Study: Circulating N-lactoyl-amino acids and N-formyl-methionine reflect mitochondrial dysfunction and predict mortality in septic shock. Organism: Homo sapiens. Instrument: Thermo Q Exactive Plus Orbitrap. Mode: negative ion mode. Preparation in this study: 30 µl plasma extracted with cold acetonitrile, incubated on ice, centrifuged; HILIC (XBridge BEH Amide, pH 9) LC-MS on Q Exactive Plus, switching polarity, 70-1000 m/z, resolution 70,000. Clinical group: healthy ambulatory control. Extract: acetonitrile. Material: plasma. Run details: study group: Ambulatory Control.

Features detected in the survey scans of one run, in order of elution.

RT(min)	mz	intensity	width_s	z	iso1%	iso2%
4.32	244.060	5.2e4	6	-	-	-
4.32	183.041	5.2e4	6	-	-	-
4.32	99.957	5.0e4	15	-	-	-
4.32	279.233	3.3e4	28	-	-	-
4.34	269.035	4.6e5	9	-	-	-
4.34	271.033	3.3e5	7	-	-	-
4.34	233.059	3.2e5	9	-	-	-
4.34	298.933	2.9e5	11	-	-	-
4.34	427.085	2.3e5	6	-	-	-
4.34	300.930	1.9e5	10	-	-	-
4.34	356.892	1.3e5	10	-	-	-
4.34	358.889	1.3e5	12	-	-	-
4.34	384.080	1.1e5	6	-	-	-
4.34	235.056	1.1e5	6	-	-	-
4.34	162.059	9.4e4	6	-	-	-
4.34	449.068	7.9e4	6	-	-	-
4.34	417.213	7.6e4	15	-	-	-
4.34	416.848	5.7e4	7	-	-	-
4.34	314.907	5.0e4	15	-	-	-
4.34	360.886	4.5e4	11	-	-	-
4.34	302.927	4.2e4	7	-	-	-
4.34	84.029	4.2e4	33	-	-	-
4.34	294.113	3.9e4	6	-	-	-
4.34	273.030	3.8e4	5	-	-	-
4.34	374.863	3.0e4	7	-	-	-
4.36	389.021	5.7e5	6	1	9	-
4.36	254.080	4.5e5	6	1	10	36
4.36	96.021	3.3e5	10	-	-	-
4.36	97.005	3.2e5	10	-	-	-
4.36	184.013	3.2e5	10	-	-	-
4.36	367.039	2.7e5	6	-	-	-
4.36	446.980	2.0e5	7	-	-	-
4.36	504.939	1.0e5	6	-	-	-
4.36	175.018	9.2e4	6	-	-	-
4.36	324.033	8.4e4	5	-	-	-
4.36	106.041	6.2e4	50	-	-	-
4.36	322.077	5.5e4	6	-	-	-
4.36	204.998	5.5e4	9	-	-	-
4.36	322.978	5.0e4	9	-	-	-
4.36	227.202	3.6e4	36	-	-	-
4.36	158.939	3.4e4	5	-	-	-
4.38	613.359	2.2e5	6	1	35	-
4.38	267.994	1.2e5	10	-	-	-
4.38	313.114	1.1e5	6	-	-	-
4.38	200.104	9.4e4	10	-	-	-
4.38	448.977	7.8e4	6	-	-	-
4.38	595.026	7.6e4	5	-	-	-
4.38	281.099	7.2e4	6	-	-	-
4.38	300.952	6.7e4	7	-	-	-
4.38	171.139	6.7e4	51	-	-	-
4.38	506.936	6.5e4	7	-	-	-
4.38	276.062	6.3e4	5	-	-	-
4.38	404.995	5.5e4	6	-	-	-
4.38	527.213	5.4e4	6	-	-	-
4.38	265.019	5.2e4	9	-	-	-
4.38	135.971	4.1e4	48	-	-	-
4.38	256.949	4.1e4	7	-	-	-
4.38	316.904	3.9e4	7	-	-	-
4.40	237.113	2.0e5	7	-	-	-
4.40	250.987	1.6e5	5	-	-	-
4.40	183.009	1.3e5	7	-	-	-
4.40	415.198	1.1e5	9	-	-	-
4.40	244.094	1.0e5	7	-	-	-
4.40	253.093	9.4e4	7	-	-	-
4.40	316.089	7.8e4	6	-	-	-
4.40	154.062	6.6e4	10	-	-	-
4.40	141.023	3.4e4	7	-	-	-
4.40	119.039	3.2e4	11	-	-	-
4.42	216.088	4.1e5	6	-	-	-
4.42	142.051	3.6e5	6	-	-	-
4.42	147.066	3.3e5	6	-	-	-
4.42	138.023	1.7e5	6	-	-	-
4.42	303.072	1.7e5	5	-	-	-
4.42	144.030	9.5e4	12	-	-	-
4.42	256.236	8.2e4	51	-	-	-
4.42	252.065	5.8e4	9	-	-	-
4.42	280.071	3.8e4	5	-	-	-
4.42	121.039	3.8e4	12	-	-	-
4.44	199.805	5.8e5	6	-	-	-
4.44	208.935	3.8e5	10	-	-	-
4.44	212.090	3.0e5	6	-	-	-
4.44	131.084	2.0e5	6	-	-	-
4.44	210.932	1.7e5	10	-	-	-
4.44	267.124	1.7e5	7	-	-	-
4.44	219.078	1.6e5	9	-	-	-
4.44	442.047	1.5e5	5	-	-	-
4.44	188.046	1.2e5	7	-	-	-
4.44	233.026	9.9e4	6	-	-	-
4.44	143.071	9.2e4	53	-	-	-
4.44	195.063	8.6e4	5	-	-	-
4.44	444.044	8.5e4	5	-	-	-
4.44	469.066	7.8e4	5	-	-	-
4.44	122.025	7.7e4	6	-	-	-
4.44	362.080	6.3e4	6	-	-	-
4.44	114.031	5.8e4	12	-	-	-
4.44	269.140	5.7e4	7	-	-	-
4.44	299.044	5.6e4	10	-	-	-
4.44	311.046	4.2e4	11	-	-	-
4.44	110.036	4.2e4	48	-	-	-
4.44	309.086	3.9e4	6	-	-	-
4.44	134.865	3.7e4	11	-	-	-
4.46	157.037	1.1e5	12	-	-	-
4.46	170.080	1.1e5	6	-	-	-
4.46	200.043	1.1e5	11	-	-	-
4.46	197.082	1.1e5	7	-	-	-
4.46	220.029	1.0e5	7	-	-	-
4.46	172.062	1.0e5	6	-	-	-
4.46	146.082	1.0e5	7	-	-	-
4.46	174.077	5.1e4	10	-	-	-
4.46	209.934	4.3e4	10	-	-	-
4.46	223.098	4.2e4	13	-	-	-
4.46	347.186	4.0e4	5	-	-	-
4.46	336.061	3.7e4	5	-	-	-
4.46	217.108	3.3e4	6	-	-	-
4.46	241.108	3.2e4	5	-	-	-
4.48	181.037	6.0e5	10	-	-	-
4.48	132.921	4.3e4	24	-	-	-
4.48	272.883	3.8e4	10	-	-	-
4.48	292.846	3.8e4	6	-	-	-
4.48	205.072	3.7e4	6	-	-	-
4.48	220.887	3.2e4	34	-	-	-
4.50	193.062	5.0e5	5	-	-	-
4.50	189.056	3.2e5	6	-	-	-
4.50	186.046	2.7e5	9	-	-	-
4.50	227.129	1.9e5	10	-	-	-
4.50	253.120	1.8e5	7	-	-	-
4.50	152.996	1.7e5	5	-	-	-
4.50	218.020	1.2e5	5	-	-	-
4.50	255.035	6.8e4	7	-	-	-
4.50	173.004	3.4e4	9	-	-	-
4.52	144.067	7.4e5	6	1	7	-
4.52	124.002	2.2e5	43	-	-	-
4.52	249.079	1.3e5	6	-	-	-
4.52	189.067	1.2e5	11	-	-	-
4.52	293.105	1.1e5	4	-	-	-
4.52	252.089	1.0e5	6	-	-	-
4.52	304.044	1.0e5	7	-	-	-
4.52	211.083	7.1e4	7	-	-	-
4.52	339.964	5.8e4	7	-	-	-
4.52	264.086	5.2e4	6	-	-	-
4.52	215.129	4.6e4	16	-	-	-
4.52	191.009	4.3e4	5	-	-	-
4.52	162.049	3.4e4	11	-	-	-
4.52	316.890	3.0e4	10	-	-	-
4.54	260.024	5.0e5	10	1	10	5
4.54	130.051	4.8e5	7	-	-	-
4.54	74.025	4.2e5	10	-	-	-
4.54	116.973	4.1e5	19	-	-	-
4.54	137.036	3.8e5	7	-	-	-
4.54	283.078	3.4e5	6	-	-	-
4.54	146.966	1.7e5	12	-	-	-
4.54	118.970	1.4e5	19	-	-	-
4.54	173.994	1.2e5	5	-	-	-
4.54	93.046	1.1e5	5	-	-	-
4.54	311.116	9.5e4	5	-	-	-
4.54	176.056	7.1e4	7	-	-	-
4.54	220.083	5.1e4	15	-	-	-
4.54	198.976	4.4e4	15	-	-	-
4.57	77.021	7.7e5	6	-	-	-
4.57	279.089	3.0e5	5	-	-	-
4.57	206.002	2.8e5	6	-	-	-
4.57	282.005	2.2e5	9	-	-	-
4.57	199.059	2.1e5	13	-	-	-
4.57	230.047	1.5e5	7	-	-	-
4.57	207.999	1.0e5	5	-	-	-
4.57	188.036	1.0e5	7	-	-	-
4.57	100.041	9.8e4	11	-	-	-
4.57	239.093	9.6e4	6	-	-	-
4.57	213.113	9.6e4	7	-	-	-
4.57	225.113	8.8e4	16	-	-	-
4.57	278.093	7.7e4	5	-	-	-
4.57	300.112	7.0e4	5	-	-	-
4.57	233.021	6.5e4	6	-	-	-
4.57	175.039	5.7e4	5	-	-	-
4.57	176.036	5.4e4	6	-	-	-
4.57	280.979	4.1e4	13	-	-	-
4.57	237.077	3.9e4	7	-	-	-
4.57	319.077	3.7e4	6	-	-	-
4.57	256.934	3.5e4	15	-	-	-
4.57	141.011	3.5e4	19	-	-	-
4.57	193.035	3.3e4	16	-	-	-
4.59	311.062	1.4e5	6	-	-	-
4.59	422.065	1.2e5	6	-	-	-
4.59	120.996	1.2e5	7	-	-	-
4.59	217.053	1.2e5	7	-	-	-
4.59	173.026	1.2e5	6	-	-	-
4.59	176.994	1.1e5	5	-	-	-
4.59	201.989	1.1e5	5	-	-	-
4.59	145.014	1.0e5	25	-	-	-
4.59	235.985	1.0e5	4	-	-	-
4.59	203.037	9.8e4	5	-	-	-
4.59	247.063	7.0e4	5	-	-	-
4.59	365.120	6.5e4	5	-	-	-
4.59	340.125	6.2e4	7	-	-	-
4.59	223.009	4.5e4	7	-	-	-
4.59	194.046	4.5e4	12	-	-	-
4.59	155.046	3.8e4	13	-	-	-
4.59	148.050	3.2e4	7	-	-	-
4.61	82.030	2.0e5	10	-	-	-
4.61	222.098	1.8e5	7	-	-	-
4.61	208.966	1.6e5	5	-	-	-
4.61	372.097	9.7e4	5	-	-	-
4.61	259.013	7.0e4	6	-	-	-
4.61	198.090	4.1e4	6	-	-	-
4.61	305.023	3.8e4	11	-	-	-
4.63	102.020	3.6e5	10	-	-	-
4.63	303.669	2.9e5	7	2	40	-
4.63	331.071	2.5e5	7	-	-	-
4.63	147.066	1.8e5	6	-	-	-
4.63	181.010	1.8e5	18	-	-	-
4.63	307.084	1.5e5	10	-	-	-
4.63	171.041	1.5e5	6	-	-	-
4.63	369.134	1.2e5	8	-	-	-
4.63	324.094	1.1e5	7	-	-	-
4.63	302.661	8.9e4	7	-	-	-
4.63	299.098	7.7e4	6	-	-	-
4.63	339.110	7.2e4	11	-	-	-
4.63	255.088	6.8e4	6	-	-	-
4.63	211.001	6.2e4	6	-	-	-
4.63	156.965	6.0e4	22	-	-	-
4.63	365.135	5.4e4	6	-	-	-
4.63	608.344	5.1e4	6	-	-	-
4.63	132.030	5.1e4	11	-	-	-
4.63	222.937	4.9e4	17	-	-	-
4.63	371.149	4.6e4	5	-	-	-
4.63	263.013	3.6e4	12	-	-	-
4.63	301.060	3.5e4	6	-	-	-
4.65	73.030	4.5e5	17	-	-	-
4.65	99.007	3.8e5	13	-	-	-
4.65	132.997	3.3e5	7	-	-	-
4.65	157.025	3.0e5	6	-	-	-
4.65	326.125	2.3e5	8	1	16	-
4.65	152.048	2.1e5	6	-	-	-
4.65	113.036	1.9e5	7	-	-	-
4.65	94.981	1.6e5	16	-	-	-
4.65	173.057	1.4e5	11	-	-	-
4.65	332.145	1.2e5	7	-	-	-
4.65	100.986	1.1e5	12	-	-	-
4.65	215.104	8.9e4	10	-	-	-
4.65	246.981	7.1e4	12	-	-	-
4.65	152.007	6.8e4	7	-	-	-
4.65	296.099	4.7e4	5	-	-	-
4.65	142.996	4.4e4	10	-	-	-
4.65	306.088	4.4e4	7	-	-	-
4.65	297.028	3.9e4	11	-	-	-
4.65	118.952	3.8e4	19	-	-	-
4.65	187.109	3.8e4	8	-	-	-
4.65	186.077	3.6e4	17	-	-	-
4.65	92.038	3.6e4	17	-	-	-
4.65	127.051	3.5e4	13	-	-	-
4.65	164.978	3.4e4	6	-	-	-
4.65	182.989	3.0e4	10	-	-	-
4.67	283.030	5.2e5	5	-	-	-
4.67	102.056	2.3e5	7	-	-	-
4.67	198.114	1.7e5	5	-	-	-
4.67	141.067	1.6e5	5	-	-	-
4.67	282.034	1.3e5	5	-	-	-
4.67	178.072	9.4e4	5	-	-	-
4.67	325.077	9.0e4	5	-	-	-
4.67	145.062	8.5e4	6	-	-	-
4.67	154.045	7.1e4	5	-	-	-
4.67	154.062	6.4e4	8	-	-	-
4.67	159.078	5.4e4	5	-	-	-
4.67	205.052	5.1e4	15	-	-	-
4.67	173.082	3.7e4	14	-	-	-
4.67	337.095	3.3e4	6	-	-	-
4.69	103.004	6.1e5	22	-	-	-
4.69	339.056	5.0e5	15	1	12	5
4.69	338.060	1.3e5	15	-	-	-
4.71	204.014	5.7e5	8	1	8	-
4.71	245.034	2.3e5	5	-	-	-
4.71	266.014	1.3e5	6	-	-	-
4.71	286.017	1.2e5	5	-	-	-
4.71	321.994	6.3e4	5	-	-	-
4.71	346.038	5.7e4	5	-	-	-
4.71	175.061	4.3e4	15	-	-	-
4.71	201.113	4.3e4	7	-	-	-
4.71	261.973	4.1e4	11	-	-	-
4.72	504.132	2.2e5	6	-	-	-
4.72	226.058	1.4e5	9	-	-	-
4.72	469.056	9.7e4	9	-	-	-
4.72	199.098	3.5e4	6	-	-	-
4.74	142.087	4.5e5	6	-	-	-
4.74	283.078	8.3e4	7	-	-	-
4.74	409.035	5.3e4	8	-	-	-
4.74	189.077	3.5e4	11	-	-	-
4.76	222.135	6.2e5	17	1	9	-
4.76	624.339	3.7e5	6	1	28	-
4.76	122.000	3.5e5	8	-	-	-
4.76	673.192	3.2e5	6	1	22	-
4.76	214.102	2.6e5	7	-	-	-
4.76	305.039	1.8e5	6	-	-	-
4.76	202.049	7.9e4	8	-	-	-
4.76	403.122	7.8e4	7	-	-	-
4.76	106.044	6.1e4	7	-	-	-
4.76	281.957	5.8e4	11	-	-	-
4.76	107.050	5.6e4	5	-	-	-
4.76	565.302	4.5e4	7	-	-	-
4.76	94.005	4.3e4	38	-	-	-
4.78	365.071	7.0e5	7	1	12	-
4.78	146.046	5.6e5	4	-	-	-
4.78	385.088	3.9e5	7	1	14	-
4.78	111.031	3.4e5	11	-	-	-
4.78	322.065	3.0e5	8	-	-	-
4.78	112.015	2.8e5	12	-	-	-
4.78	403.027	2.7e5	8	1	14	-
4.78	608.048	1.6e5	8	-	-	-
4.78	797.096	1.6e5	7	1	32	-
4.78	163.040	1.3e5	7	-	-	-
4.78	181.064	6.5e4	8	-	-	-
4.78	157.050	6.2e4	17	-	-	-
4.78	541.266	5.9e4	7	-	-	-
4.78	93.035	5.5e4	6	-	-	-
4.78	119.050	5.5e4	7	-	-	-
4.78	383.122	5.1e4	6	-	-	-
4.78	199.170	5.1e4	49	-	-	-
4.78	813.068	4.4e4	5	-	-	-
4.78	276.077	4.3e4	12	-	-	-
4.78	208.062	4.3e4	6	-	-	-
4.78	401.061	3.8e4	5	-	-	-
4.78	213.096	3.4e4	5	-	-	-
4.78	299.946	3.0e4	9	-	-	-
4.80	239.991	6.3e5	13	1	7	37
4.80	262.070	3.2e5	8	1	11	-
4.80	445.012	2.6e5	9	1	10	31
4.80	217.083	2.4e5	6	-	-	-
4.80	98.949	2.2e5	20	-	-	-
4.80	360.130	1.9e5	6	-	-	-
4.80	166.003	1.8e5	9	-	-	-
4.80	140.023	1.7e5	11	-	-	-
4.80	238.025	1.4e5	8	-	-	-
4.80	277.074	1.3e5	11	-	-	-
4.80	148.041	1.1e5	31	-	-	-
4.80	324.073	9.2e4	9	-	-	-
4.80	280.084	8.5e4	11	-	-	-
4.80	100.946	8.3e4	20	-	-	-
4.80	590.109	7.6e4	7	-	-	-
4.80	208.935	7.0e4	15	-	-	-
4.80	332.080	6.3e4	15	-	-	-
4.80	297.949	5.6e4	11	-	-	-
4.80	443.047	5.0e4	7	-	-	-
4.80	154.037	4.9e4	7	-	-	-
4.80	181.000	4.8e4	11	-	-	-
4.80	351.074	4.7e4	11	-	-	-
4.80	361.007	4.6e4	14	-	-	-
4.80	255.965	4.6e4	6	-	-	-
4.80	460.986	4.4e4	7	-	-	-
4.80	650.033	4.3e4	6	-	-	-
4.80	88.988	4.1e4	13	-	-	-
4.80	526.129	3.7e4	6	-	-	-
4.80	97.018	3.4e4	8	-	-	-
4.82	524.101	3.5e5	6	1	16	-
4.82	264.035	3.1e5	13	-	-	-
4.82	196.061	2.7e5	6	-	-	-
4.82	319.080	2.5e5	6	-	-	-
4.82	136.040	1.8e5	7	-	-	-
4.82	122.025	1.5e5	21	-	-	-
4.82	267.010	1.2e5	12	-	-	-
4.82	317.114	1.1e5	5	-	-	-
4.82	729.122	1.1e5	5	-	-	-
4.82	154.051	5.9e4	7	-	-	-
4.82	139.081	5.7e4	8	-	-	-
4.82	122.033	3.9e4	38	-	-	-
4.82	138.973	3.5e4	7	-	-	-
4.82	244.006	3.1e4	12	-	-	-
4.84	85.005	7.2e5	75	-	-	-
4.84	82.954	6.9e5	12	-	-	-
4.84	221.952	5.9e4	4	-	-	-
4.84	205.027	5.1e4	5	-	-	-
4.84	159.066	4.8e4	14	-	-	-
4.84	555.155	3.5e4	5	-	-	-
4.84	182.052	3.4e4	7	-	-	-
4.86	103.004	5.8e5	15	-	-	-
4.86	134.028	5.3e5	7	-	-	-
4.86	339.092	3.3e5	8	1	10	-
4.86	105.019	2.5e5	5	-	-	-
4.86	534.050	2.5e5	5	-	-	-
4.86	296.135	1.9e5	6	-	-	-
4.86	212.953	1.2e5	6	-	-	-
4.86	145.014	1.1e5	11	-	-	-
4.86	345.003	1.0e5	7	-	-	-
4.86	333.057	1.0e5	6	-	-	-
4.86	194.906	9.6e4	17	-	-	-
4.86	278.981	8.5e4	16	-	-	-
4.86	169.051	6.9e4	7	-	-	-
4.86	379.069	6.4e4	11	-	-	-
4.86	136.007	6.1e4	6	-	-	-
4.86	80.965	5.7e4	6	-	-	-
4.86	215.044	5.3e4	6	-	-	-
4.86	171.066	5.2e4	11	-	-	-
4.86	154.948	4.3e4	9	-	-	-
4.86	284.268	3.2e4	9	-	-	-
4.88	198.075	5.2e5	7	-	-	-
4.88	97.041	4.3e5	22	-	-	-
4.88	136.892	3.9e5	12	-	-	-
4.88	476.025	3.4e5	7	-	-	-
4.88	117.069	3.1e5	7	-	-	-
4.88	156.053	2.7e5	15	-	-	-
4.88	192.029	1.9e5	14	-	-	-
4.88	623.022	1.2e5	6	-	-	-
